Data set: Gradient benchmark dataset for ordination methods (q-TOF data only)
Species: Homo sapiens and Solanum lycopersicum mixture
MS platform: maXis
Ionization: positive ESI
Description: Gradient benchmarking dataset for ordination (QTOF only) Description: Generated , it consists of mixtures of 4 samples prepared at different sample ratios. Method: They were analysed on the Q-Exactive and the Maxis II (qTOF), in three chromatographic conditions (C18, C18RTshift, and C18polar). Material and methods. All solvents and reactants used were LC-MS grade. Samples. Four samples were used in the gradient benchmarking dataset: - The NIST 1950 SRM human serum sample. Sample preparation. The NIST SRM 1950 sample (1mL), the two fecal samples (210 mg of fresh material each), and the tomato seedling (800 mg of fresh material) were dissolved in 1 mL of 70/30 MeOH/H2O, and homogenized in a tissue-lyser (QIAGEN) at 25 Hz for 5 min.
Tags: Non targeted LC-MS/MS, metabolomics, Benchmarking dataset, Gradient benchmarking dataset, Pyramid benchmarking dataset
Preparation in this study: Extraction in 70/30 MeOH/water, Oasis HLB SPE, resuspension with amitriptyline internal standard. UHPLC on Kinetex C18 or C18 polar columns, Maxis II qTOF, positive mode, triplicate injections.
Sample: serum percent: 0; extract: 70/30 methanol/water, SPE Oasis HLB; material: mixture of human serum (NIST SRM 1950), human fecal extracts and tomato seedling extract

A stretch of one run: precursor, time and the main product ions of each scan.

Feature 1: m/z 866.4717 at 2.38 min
DOMINANT (over 50%): 253.1963

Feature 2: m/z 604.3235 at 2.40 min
DOMINANT (over 50%): 133.0831, 177.1102, 601.8278
INTERMEDIATE (10 to 50%): 89.0552, 144.0772, 178.1114, 221.1376, 243.1210, 265.1655, 283.1796, 398.3383, 601.3261, 602.3276
MINOR (up to 10%): 339.2213

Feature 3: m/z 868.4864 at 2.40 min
DOMINANT (over 50%): 866.4871

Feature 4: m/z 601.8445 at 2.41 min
DOMINANT (over 50%): 133.0844, 177.1114, 398.3423
INTERMEDIATE (10 to 50%): 89.0561, 134.0881, 146.0946, 221.1363, 275.9960, 277.0014, 283.1751, 337.2066, 399.3436, 560.3952, 601.8435

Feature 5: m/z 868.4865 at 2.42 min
DOMINANT (over 50%): 866.4893

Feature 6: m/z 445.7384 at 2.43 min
DOMINANT (over 50%): 398.3412, 430.3313
INTERMEDIATE (10 to 50%): 161.1311, 251.0806, 255.2127, 273.2212, 399.3474
MINOR (up to 10%): 98.0945, 207.0549, 233.0682, 277.0971, 383.2919, 400.3491, 431.3362

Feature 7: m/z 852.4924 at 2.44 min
DOMINANT (over 50%): 850.4941

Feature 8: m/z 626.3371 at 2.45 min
DOMINANT (over 50%): 623.0322
INTERMEDIATE (10 to 50%): 133.0847, 177.1111, 541.0074, 624.0347
MINOR (up to 10%): 89.0582, 540.0029, 542.0096, 622.0276

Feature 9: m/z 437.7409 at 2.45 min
DOMINANT (over 50%): 133.0843, 207.0523, 233.0692, 251.0809, 277.0974, 398.3415
INTERMEDIATE (10 to 50%): 163.0253, 174.0738, 177.1105, 189.0415, 196.0883, 218.0985, 240.1131, 321.1234

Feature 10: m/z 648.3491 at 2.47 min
DOMINANT (over 50%): 133.0846, 177.1108, 645.3577
INTERMEDIATE (10 to 50%): 89.0582, 134.0842, 144.0767, 166.0885, 188.1034, 221.1358, 232.1293, 265.1652, 283.1752, 645.8574, 646.3561

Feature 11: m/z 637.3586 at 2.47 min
DOMINANT (over 50%): 133.0846, 177.1116
INTERMEDIATE (10 to 50%): 89.0587, 134.0889, 144.0755, 178.1155, 221.1399, 283.1748, 375.1941, 510.2224, 569.3134
MINOR (up to 10%): 87.0416, 309.1907, 602.0243

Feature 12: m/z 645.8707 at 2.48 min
DOMINANT (over 50%): 133.0842, 177.1127
INTERMEDIATE (10 to 50%): 89.0573, 131.0676, 144.0763, 166.0900, 210.1141, 221.1378, 645.8627
MINOR (up to 10%): 102.0669, 124.0813, 146.0921, 155.0952, 178.1137

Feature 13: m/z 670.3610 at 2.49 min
DOMINANT (over 50%): 133.0840, 144.0755, 177.1106, 667.3669, 667.8682
INTERMEDIATE (10 to 50%): 89.0579, 166.0880, 188.1014, 221.1365, 668.3702

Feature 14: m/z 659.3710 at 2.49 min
DOMINANT (over 50%): 133.0840, 177.1111
INTERMEDIATE (10 to 50%): 89.0577, 144.0767, 221.1389, 283.1751
MINOR (up to 10%): 117.0892, 134.0856, 166.0873, 178.1151, 239.1488, 265.1647, 331.1706, 479.2442

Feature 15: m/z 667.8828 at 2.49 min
DOMINANT (over 50%): 133.0855, 177.1110
INTERMEDIATE (10 to 50%): 89.0576, 144.0769, 166.0892, 188.1047, 221.1371, 283.1729, 622.0295
MINOR (up to 10%): 178.1154, 210.1148, 265.1597, 507.2777, 655.3538

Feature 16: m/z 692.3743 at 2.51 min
DOMINANT (over 50%): 133.0844, 144.0758, 166.0902, 177.1109, 188.1025, 689.3823, 689.8847, 690.3825
INTERMEDIATE (10 to 50%): 89.0581, 210.1172, 221.1379

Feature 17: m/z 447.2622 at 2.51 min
DOMINANT (over 50%): 133.0845, 430.3297
INTERMEDIATE (10 to 50%): 89.0581, 128.0695, 177.1105, 431.3322
MINOR (up to 10%): 102.0655, 113.0585, 117.0872, 152.0587, 233.0693, 271.2019, 273.2210, 430.2711

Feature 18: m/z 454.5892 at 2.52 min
DOMINANT (over 50%): 133.0845, 177.1099
INTERMEDIATE (10 to 50%): 87.0430, 89.0577, 102.0649, 199.0754, 207.0525, 221.1342, 243.1191, 251.0790, 277.0940, 349.1817, 393.2096, 437.2354

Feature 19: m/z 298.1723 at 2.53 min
DOMINANT (over 50%): 126.0899, 166.0845, 213.1380, 285.1596
INTERMEDIATE (10 to 50%): 152.0697, 178.0851, 180.0993, 211.1194, 212.1299, 225.1365, 226.1427, 271.1424, 272.1513, 286.1635

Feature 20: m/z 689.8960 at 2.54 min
DOMINANT (over 50%): 133.0844, 177.1114
INTERMEDIATE (10 to 50%): 89.0576, 102.0667, 124.0801, 221.1369
MINOR (up to 10%): 134.0886, 144.0767, 146.0948, 155.0983, 166.0862, 175.0946, 188.1012, 210.1135

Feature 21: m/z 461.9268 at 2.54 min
DOMINANT (over 50%): 89.0579, 133.0847
INTERMEDIATE (10 to 50%): 102.0659, 177.1095
MINOR (up to 10%): 87.0392, 117.0912, 124.0801, 131.0679, 134.0879, 159.1025, 178.1144, 207.0569, 233.0681, 239.1503

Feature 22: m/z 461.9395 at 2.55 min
DOMINANT (over 50%): 133.0844
INTERMEDIATE (10 to 50%): 89.0568, 102.0664, 177.1101
MINOR (up to 10%): 87.0424, 90.0632, 113.0572, 124.0797, 134.0887, 196.0797, 221.1396, 251.0782, 277.0938, 444.3067

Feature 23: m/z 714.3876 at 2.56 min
DOMINANT (over 50%): 133.0843, 251.0903
INTERMEDIATE (10 to 50%): 144.0770, 177.1118, 207.0657, 221.1386, 252.0932, 711.3959, 711.8954
MINOR (up to 10%): 89.0582, 166.0902, 188.1035, 712.2940, 712.4017

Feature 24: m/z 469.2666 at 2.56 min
DOMINANT (over 50%): 89.0581, 133.0850
INTERMEDIATE (10 to 50%): 87.0442, 134.0889, 177.1117, 221.1385, 251.0868, 305.1637, 349.1781, 393.2090, 394.2082, 430.3303, 431.3219, 437.2378

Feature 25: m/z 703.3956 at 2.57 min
DOMINANT (over 50%): 133.0847, 177.1117
INTERMEDIATE (10 to 50%): 87.0419, 89.0593, 131.0685, 221.1357
MINOR (up to 10%): 134.0885, 144.0741, 180.1028, 283.1778, 309.1903, 331.1804, 479.2464, 595.3359

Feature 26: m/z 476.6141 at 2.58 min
DOMINANT (over 50%): 133.0843
INTERMEDIATE (10 to 50%): 87.0439, 89.0576, 177.1114
MINOR (up to 10%): 90.0615, 102.0660, 124.0796, 131.0679, 159.0995, 207.0535, 221.1380, 277.0958

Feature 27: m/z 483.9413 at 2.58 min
DOMINANT (over 50%): 133.0846, 177.1111
INTERMEDIATE (10 to 50%): 89.0572, 102.0668, 221.1361, 305.1563, 349.1817, 393.2103, 437.2353, 481.2625
MINOR (up to 10%): 146.0905, 207.0526, 261.1281, 331.1668

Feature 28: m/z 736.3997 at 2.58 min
DOMINANT (over 50%): 133.0850, 177.1113
INTERMEDIATE (10 to 50%): 89.0572, 102.0665, 124.0811, 144.0768, 166.0885, 188.1015, 221.1391, 430.3282, 733.4040, 733.9047, 734.4136
MINOR (up to 10%): 155.0991

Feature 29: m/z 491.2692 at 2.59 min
DOMINANT (over 50%): 133.0845
INTERMEDIATE (10 to 50%): 87.0436, 89.0578, 102.0660, 177.1114, 474.3561
MINOR (up to 10%): 117.0910, 124.0802, 131.0695, 134.0894, 178.1155, 221.1371, 239.1504, 277.0967

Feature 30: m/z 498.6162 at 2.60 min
DOMINANT (over 50%): 133.0844, 177.1106
INTERMEDIATE (10 to 50%): 89.0576, 102.0662, 221.1380, 305.1541, 349.1818, 393.2094, 437.2379, 481.2602
MINOR (up to 10%): 124.0791, 144.0751, 146.0925, 251.0806

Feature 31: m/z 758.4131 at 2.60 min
DOMINANT (over 50%): 133.0845, 177.1111
INTERMEDIATE (10 to 50%): 89.0565, 144.0769, 166.0894, 188.1021, 210.1151, 221.1395, 755.4225, 755.9296, 756.4199
MINOR (up to 10%): 102.0654, 134.0895, 178.1173

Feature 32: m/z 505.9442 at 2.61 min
DOMINANT (over 50%): 133.0849, 177.1110
INTERMEDIATE (10 to 50%): 89.0581, 102.0656, 196.0868, 221.1387
MINOR (up to 10%): 87.0421, 124.0784, 131.0682, 134.0876, 144.0758, 146.0933, 174.0715, 309.0861

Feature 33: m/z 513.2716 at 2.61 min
DOMINANT (over 50%): 133.0847, 177.1118
INTERMEDIATE (10 to 50%): 89.0585, 102.0668, 144.0754, 221.1395, 305.1565, 349.1819, 393.2100, 437.2363, 481.2620, 511.2766, 511.6094
MINOR (up to 10%): 146.0915

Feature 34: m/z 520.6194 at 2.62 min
DOMINANT (over 50%): 133.0843, 177.1107
INTERMEDIATE (10 to 50%): 89.0580, 144.0758, 152.0586, 166.0886, 174.0716, 188.1029, 196.0853, 207.0533, 221.1388, 251.0816, 277.0967, 481.2664

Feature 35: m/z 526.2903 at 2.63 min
DOMINANT (over 50%): 133.0842, 177.1109, 526.2869
INTERMEDIATE (10 to 50%): 89.0580, 102.0670, 144.0761, 166.0897, 188.1024, 196.0863, 221.1383, 240.1109, 251.0792, 277.0946, 481.2614

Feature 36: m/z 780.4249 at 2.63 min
DOMINANT (over 50%): 133.0846, 177.1112
INTERMEDIATE (10 to 50%): 89.0565, 144.0763, 166.0888, 188.1038, 210.1162, 221.1394, 777.4373, 777.9315, 778.4368
MINOR (up to 10%): 102.0654, 124.0803, 175.0953

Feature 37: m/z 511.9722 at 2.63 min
DOMINANT (over 50%): 133.0854, 177.1103
INTERMEDIATE (10 to 50%): 89.0574, 221.1372, 349.1806, 367.1432, 393.2082, 437.2326, 481.2675
MINOR (up to 10%): 102.0677, 117.0901, 131.0696, 146.0927, 368.1462

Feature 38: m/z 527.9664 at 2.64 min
DOMINANT (over 50%): 133.0847, 177.1113
INTERMEDIATE (10 to 50%): 89.0585, 102.0660, 124.0784, 144.0759, 146.0922, 221.1388, 349.1797, 393.2097, 437.2358, 481.2631, 525.2889, 526.2852

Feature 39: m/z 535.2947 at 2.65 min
DOMINANT (over 50%): 133.0844, 177.1111
INTERMEDIATE (10 to 50%): 89.0587, 102.0662, 144.0767, 221.1372
MINOR (up to 10%): 124.0791, 166.0886, 174.0736, 178.1146, 188.1010, 196.0862, 331.1733, 437.2358

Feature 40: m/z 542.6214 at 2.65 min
DOMINANT (over 50%): 133.0844, 177.1111
INTERMEDIATE (10 to 50%): 89.0582, 102.0665, 124.0800, 144.0756, 156.0762, 221.1374, 437.2360, 481.2627, 492.3197, 510.3318, 540.6274, 540.9606

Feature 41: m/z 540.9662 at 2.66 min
DOMINANT (over 50%): 133.0845, 177.1105
INTERMEDIATE (10 to 50%): 89.0579, 102.0667, 124.0790, 144.0756, 146.0929, 221.1371, 349.1825, 393.2095, 437.2342, 481.2615, 525.2869, 540.9608

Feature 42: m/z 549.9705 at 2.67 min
DOMINANT (over 50%): 133.0845, 177.1105
INTERMEDIATE (10 to 50%): 89.0582, 102.0661, 124.0796, 144.0761, 152.0585, 156.0756, 166.0896, 174.0720, 188.1018, 221.1381, 547.3569
MINOR (up to 10%): 511.3373

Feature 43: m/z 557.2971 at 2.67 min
DOMINANT (over 50%): 133.0845, 177.1116, 555.3015, 555.6364
INTERMEDIATE (10 to 50%): 89.0580, 102.0667, 124.0797, 144.0764, 146.0933, 166.0897, 188.1022, 221.1383, 393.2086, 481.2621

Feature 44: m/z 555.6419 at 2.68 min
DOMINANT (over 50%): 133.0848, 177.1107
INTERMEDIATE (10 to 50%): 89.0582, 102.0661, 124.0785, 144.0761, 146.0931, 166.0903, 221.1378, 393.2108, 437.2341, 481.2620, 525.2888, 555.6356

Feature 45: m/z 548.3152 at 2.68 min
DOMINANT (over 50%): 133.0847
INTERMEDIATE (10 to 50%): 89.0580, 102.0668, 124.0788, 156.0748, 177.1114, 221.1367
MINOR (up to 10%): 87.0414, 117.0900, 134.0879, 159.1008, 166.0888, 492.3225, 546.3541

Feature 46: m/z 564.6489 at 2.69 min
DOMINANT (over 50%): 133.0841, 177.1107
INTERMEDIATE (10 to 50%): 89.0581, 102.0655, 124.0789, 144.0757, 166.0895, 188.1031, 221.1377
MINOR (up to 10%): 131.0676, 152.0597, 174.0712, 210.1152, 525.2868

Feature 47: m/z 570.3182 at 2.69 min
DOMINANT (over 50%): 133.0845, 177.1112
INTERMEDIATE (10 to 50%): 89.0576, 102.0665, 124.0797, 144.0757, 146.0928, 166.0893, 188.1020, 221.1375, 393.2103, 481.2633, 525.2874, 570.3130

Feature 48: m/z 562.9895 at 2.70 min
DOMINANT (over 50%): 133.0845
INTERMEDIATE (10 to 50%): 89.0581, 102.0659, 124.0791, 177.1109, 221.1380
MINOR (up to 10%): 87.0425, 117.0887, 131.0686, 144.0755, 146.0922, 155.0988, 166.0879, 178.1144

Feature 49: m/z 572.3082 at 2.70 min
DOMINANT (over 50%): 133.0845
INTERMEDIATE (10 to 50%): 89.0577, 102.0658, 124.0798, 144.0760, 146.0936, 166.0887, 177.1110, 221.1383, 437.2337, 569.9761, 570.3130
MINOR (up to 10%): 393.2088, 481.2634

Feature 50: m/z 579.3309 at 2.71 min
DOMINANT (over 50%): 133.0847, 177.1117
INTERMEDIATE (10 to 50%): 89.0578, 102.0661, 144.0753, 221.1358
MINOR (up to 10%): 87.0419, 124.0785, 131.0684, 134.0886, 146.0938, 166.0895, 178.1152, 188.1037

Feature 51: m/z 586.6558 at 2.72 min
DOMINANT (over 50%): 133.0845, 177.1111, 586.6583
INTERMEDIATE (10 to 50%): 89.0583, 102.0664, 124.0797, 144.0763, 146.0937, 166.0880, 188.1024, 221.1379, 569.3127, 584.6538, 584.9868

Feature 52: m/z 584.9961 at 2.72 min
DOMINANT (over 50%): 133.0847, 177.1116
INTERMEDIATE (10 to 50%): 89.0579, 102.0663, 124.0798, 144.0764, 146.0928, 166.0899, 221.1378, 437.2354
MINOR (up to 10%): 188.1023, 481.2590, 525.2830, 569.3094

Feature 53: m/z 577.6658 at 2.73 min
DOMINANT (over 50%): 133.0844
INTERMEDIATE (10 to 50%): 89.0578, 102.0662, 177.1115, 221.1383
MINOR (up to 10%): 80.0534, 87.0419, 111.0718, 124.0790, 134.0891, 144.0763, 146.0911, 175.0956, 283.1767

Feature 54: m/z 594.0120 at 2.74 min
DOMINANT (over 50%): 133.0841, 177.1108
INTERMEDIATE (10 to 50%): 89.0576, 102.0654, 124.0788, 221.1377
MINOR (up to 10%): 87.0435, 131.0686, 134.0883, 144.0755, 146.0916, 300.1806, 345.1781, 470.2633

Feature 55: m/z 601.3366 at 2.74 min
DOMINANT (over 50%): 133.0845, 177.1111, 601.3342
INTERMEDIATE (10 to 50%): 89.0576, 102.0665, 124.0797, 144.0757, 146.0926, 166.0893, 188.1021, 221.1387, 393.2106, 599.3251, 599.6627

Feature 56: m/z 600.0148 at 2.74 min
DOMINANT (over 50%): 133.0844, 177.1113
INTERMEDIATE (10 to 50%): 89.0577, 124.0782, 144.0755, 146.0919, 166.0882, 188.1020, 221.1378, 393.2109, 437.2354, 481.2608
MINOR (up to 10%): 525.2878, 569.3149

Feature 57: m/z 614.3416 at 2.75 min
DOMINANT (over 50%): 133.0843, 177.1112
INTERMEDIATE (10 to 50%): 89.0576, 124.0790, 144.0755, 146.0931, 166.0899, 188.1024, 221.1387, 393.2077, 437.2370, 525.2905, 614.3411
MINOR (up to 10%): 210.1157

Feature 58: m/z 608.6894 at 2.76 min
DOMINANT (over 50%): 133.0844, 177.1112
INTERMEDIATE (10 to 50%): 87.0423, 89.0580, 102.0669, 124.0804, 180.0996, 221.1377
MINOR (up to 10%): 117.0886, 131.0686, 134.0872, 144.0771, 283.1757, 330.0956

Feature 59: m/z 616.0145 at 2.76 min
DOMINANT (over 50%): 133.0845, 177.1106
INTERMEDIATE (10 to 50%): 89.0577, 102.0660, 124.0784, 144.0760, 146.0936, 166.0885, 188.1022, 221.1395, 614.3425, 616.0098
MINOR (up to 10%): 283.1729, 393.2095

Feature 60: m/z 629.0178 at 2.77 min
DOMINANT (over 50%): 133.0845, 177.1113
INTERMEDIATE (10 to 50%): 89.0582, 102.0663, 124.0785, 144.0762, 146.0928, 166.0887, 188.1006, 221.1383, 393.2075, 437.2357, 525.2861, 629.0152

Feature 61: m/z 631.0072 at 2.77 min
DOMINANT (over 50%): 133.0847, 177.1110
INTERMEDIATE (10 to 50%): 89.0571, 102.0650, 124.0801, 144.0770, 166.0894, 188.1022, 210.1184, 221.1377, 283.1752, 525.2883, 613.3451, 628.6821

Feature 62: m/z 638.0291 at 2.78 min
DOMINANT (over 50%): 133.0845
INTERMEDIATE (10 to 50%): 89.0577, 134.0891, 144.0759, 177.1115, 221.1375
MINOR (up to 10%): 87.0412, 102.0675, 131.0694, 166.0893, 178.1137, 188.1006, 283.1743, 309.1894

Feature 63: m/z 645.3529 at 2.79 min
DOMINANT (over 50%): 133.0847, 177.1111
INTERMEDIATE (10 to 50%): 89.0577, 102.0665, 144.0758, 166.0889, 188.1041, 221.1380, 437.2361, 645.3581
MINOR (up to 10%): 124.0799, 134.0866, 146.0929, 643.6904

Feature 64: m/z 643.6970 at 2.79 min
DOMINANT (over 50%): 133.0858, 177.1099
INTERMEDIATE (10 to 50%): 87.0414, 89.0585, 102.0666, 124.0786, 144.0764, 166.0898, 188.1035, 221.1385, 349.1804, 393.2080, 613.3357
MINOR (up to 10%): 199.0948

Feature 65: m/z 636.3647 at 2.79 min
DOMINANT (over 50%): 133.0843, 177.1097
INTERMEDIATE (10 to 50%): 89.0581, 102.0665, 221.1381
MINOR (up to 10%): 117.0909, 131.0696, 146.0914, 159.1014, 239.1518, 265.1665, 283.1822, 287.1462, 569.3147

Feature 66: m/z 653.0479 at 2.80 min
DOMINANT (over 50%): 133.0844, 177.1120
INTERMEDIATE (10 to 50%): 89.0579, 102.0670, 131.0683, 221.1375
MINOR (up to 10%): 87.0410, 117.0881, 134.0894, 166.0821, 175.0946, 178.1164, 188.1038, 283.1760

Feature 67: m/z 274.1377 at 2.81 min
DOMINANT (over 50%): 189.0528
INTERMEDIATE (10 to 50%): 115.0519, 123.0434, 133.0643, 143.0479, 147.0421, 151.0973, 161.0598, 171.0446, 190.0572
MINOR (up to 10%): 105.0685, 150.0904, 152.1057, 153.0186

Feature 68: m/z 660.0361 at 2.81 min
DOMINANT (over 50%): 133.0844, 177.1129
INTERMEDIATE (10 to 50%): 89.0593, 144.0762, 146.0916, 163.0329, 166.0837, 221.1394, 243.1204, 283.1776, 329.1834, 349.1972, 602.0273, 658.3684

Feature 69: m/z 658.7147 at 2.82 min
DOMINANT (over 50%): 133.0856, 177.1115
INTERMEDIATE (10 to 50%): 89.0589, 123.0402, 124.0782, 146.0935, 166.0898, 188.0981, 199.0911, 221.1381, 254.1439, 283.1686, 284.1395
MINOR (up to 10%): 613.3453

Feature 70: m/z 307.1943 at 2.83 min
DOMINANT (over 50%): 122.0941, 182.1185
INTERMEDIATE (10 to 50%): 108.0783, 164.1064, 183.1189, 247.1792
MINOR (up to 10%): 105.0692, 123.0798, 123.0998, 136.1096, 136.9190, 165.0881, 165.1095, 180.1003

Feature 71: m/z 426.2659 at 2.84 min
DOMINANT (over 50%): 301.1895
INTERMEDIATE (10 to 50%): 137.0569, 300.1771, 302.1972, 426.2715
MINOR (up to 10%): 95.0818, 122.0970, 126.0869, 136.1096, 150.0898, 159.0845, 197.1300, 267.0767, 313.2066

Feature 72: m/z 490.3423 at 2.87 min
DOMINANT (over 50%): 273.2208
INTERMEDIATE (10 to 50%): 135.0791, 149.0951, 161.1311, 255.2101, 274.2248, 383.2950, 412.3200, 443.3134
MINOR (up to 10%): 147.0807, 147.1142, 256.2095, 395.2940, 413.3201

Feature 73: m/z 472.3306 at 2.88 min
DOMINANT (over 50%): 161.1311, 273.2216
INTERMEDIATE (10 to 50%): 135.0793, 145.0990, 147.0795, 149.0969, 255.2095, 257.0493, 274.2264, 412.3221, 413.3203
MINOR (up to 10%): 271.2010, 383.2896, 444.3142

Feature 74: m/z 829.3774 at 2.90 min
DOMINANT (over 50%): 250.1548
INTERMEDIATE (10 to 50%): 251.1600, 310.1935, 338.1851, 356.1978, 829.3883
MINOR (up to 10%): 137.0716, 146.0584, 293.1297, 474.1993, 723.3463

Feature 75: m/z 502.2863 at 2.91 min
DOMINANT (over 50%): 382.3447
INTERMEDIATE (10 to 50%): 345.1471, 383.3533
MINOR (up to 10%): 107.0478, 150.0832, 151.0367, 174.1374, 177.1159, 180.1013, 181.0821, 267.1180, 279.1156, 326.1450, 331.1198

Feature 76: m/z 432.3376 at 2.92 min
DOMINANT (over 50%): 414.3363
INTERMEDIATE (10 to 50%): 112.0741, 415.3384, 416.3495
MINOR (up to 10%): 161.1301, 255.2101, 273.2217

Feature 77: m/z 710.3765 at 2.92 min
DOMINANT (over 50%): 585.3082
INTERMEDIATE (10 to 50%): 293.1293, 459.2171, 460.2202, 511.2680, 586.3080, 708.3752
MINOR (up to 10%): 343.1690, 398.1884, 461.2441, 583.2871, 584.3008, 587.3206, 708.4270

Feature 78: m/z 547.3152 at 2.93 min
DOMINANT (over 50%): 299.1736
INTERMEDIATE (10 to 50%): 300.1815, 301.1888, 423.2497, 424.2600
MINOR (up to 10%): 422.2447, 426.2732

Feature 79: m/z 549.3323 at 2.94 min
DOMINANT (over 50%): 301.1899, 424.2586, 426.2750
INTERMEDIATE (10 to 50%): 299.1751, 300.1805, 302.1948, 425.2615, 427.2787
MINOR (up to 10%): 166.0865, 257.1630

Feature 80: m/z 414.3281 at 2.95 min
DOMINANT (over 50%): 112.0745
INTERMEDIATE (10 to 50%): 147.1136, 161.1297, 162.1309, 255.2097, 273.2187, 274.2260, 396.3330
MINOR (up to 10%): 107.0885, 113.0763, 121.0992, 149.0582, 187.1501, 189.0417

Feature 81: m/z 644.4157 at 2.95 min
DOMINANT (over 50%): 156.0769, 254.1460, 626.4246
INTERMEDIATE (10 to 50%): 110.0693, 157.0777, 162.0940, 180.1023, 343.1835, 377.1753, 492.3152, 510.3378, 590.4053, 602.0267, 627.4338

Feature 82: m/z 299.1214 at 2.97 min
DOMINANT (over 50%): 107.0477, 133.0632
INTERMEDIATE (10 to 50%): 105.0688, 145.0629, 248.0819
MINOR (up to 10%): 131.0481, 134.0673, 149.0596, 159.0797, 217.1007, 220.0876, 245.0977, 247.0696, 263.1039

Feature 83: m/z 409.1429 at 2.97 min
DOMINANT (over 50%): 206.0359, 208.0598, 220.0521, 238.0623
INTERMEDIATE (10 to 50%): 165.0097, 170.0591, 208.0349, 240.0594, 248.0465, 260.0471, 288.0420, 294.0884, 334.0836, 377.1241

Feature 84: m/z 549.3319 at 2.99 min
DOMINANT (over 50%): 300.1821
INTERMEDIATE (10 to 50%): 299.1747, 301.1855, 424.2587, 425.2657
MINOR (up to 10%): 426.2701

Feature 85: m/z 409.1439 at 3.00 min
DOMINANT (over 50%): 206.0361, 208.0602, 220.0516, 238.0627
INTERMEDIATE (10 to 50%): 165.0090, 170.0592, 176.0329, 208.0354, 248.0463, 260.0464, 294.0880, 334.0837, 336.0838, 377.1265

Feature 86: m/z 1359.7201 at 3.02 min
DOMINANT (over 50%): 437.3047, 455.3151
INTERMEDIATE (10 to 50%): 187.1485, 201.1626, 203.1799, 235.1321, 391.2986, 419.2952, 435.2888, 438.3082, 453.3010, 456.3187, 481.2924, 499.3058

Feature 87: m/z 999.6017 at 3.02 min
DOMINANT (over 50%): 437.3056
INTERMEDIATE (10 to 50%): 173.1324, 187.1478, 191.1427, 201.1634, 235.1315, 391.2982, 409.3062, 419.2938, 435.2871, 438.3088, 453.3015, 455.3160, 481.2937

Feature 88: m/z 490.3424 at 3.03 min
DOMINANT (over 50%): 273.2212, 430.3307
INTERMEDIATE (10 to 50%): 161.1308, 255.2103, 274.2251, 383.2940, 412.3202, 413.3232, 431.3344, 472.3430
MINOR (up to 10%): 121.0626, 161.0959, 178.1225, 384.2968

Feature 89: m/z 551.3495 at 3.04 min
DOMINANT (over 50%): 301.1898, 426.2742
INTERMEDIATE (10 to 50%): 299.1754, 300.1817, 302.1933, 427.2773
MINOR (up to 10%): 425.2658, 549.3430

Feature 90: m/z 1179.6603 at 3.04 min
DOMINANT (over 50%): 437.3045, 455.3143, 481.2932
INTERMEDIATE (10 to 50%): 187.1441, 201.1629, 203.1770, 391.2981, 409.3075, 419.2963, 435.2882, 438.3077, 451.2842, 453.2996, 456.3179

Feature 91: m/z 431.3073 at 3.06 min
DOMINANT (over 50%): 161.1326, 163.1093, 414.3371
INTERMEDIATE (10 to 50%): 140.1063, 147.1168, 159.1191, 162.1285, 253.1948, 255.2107, 271.2049, 273.2222, 289.2189, 396.3223, 415.3426
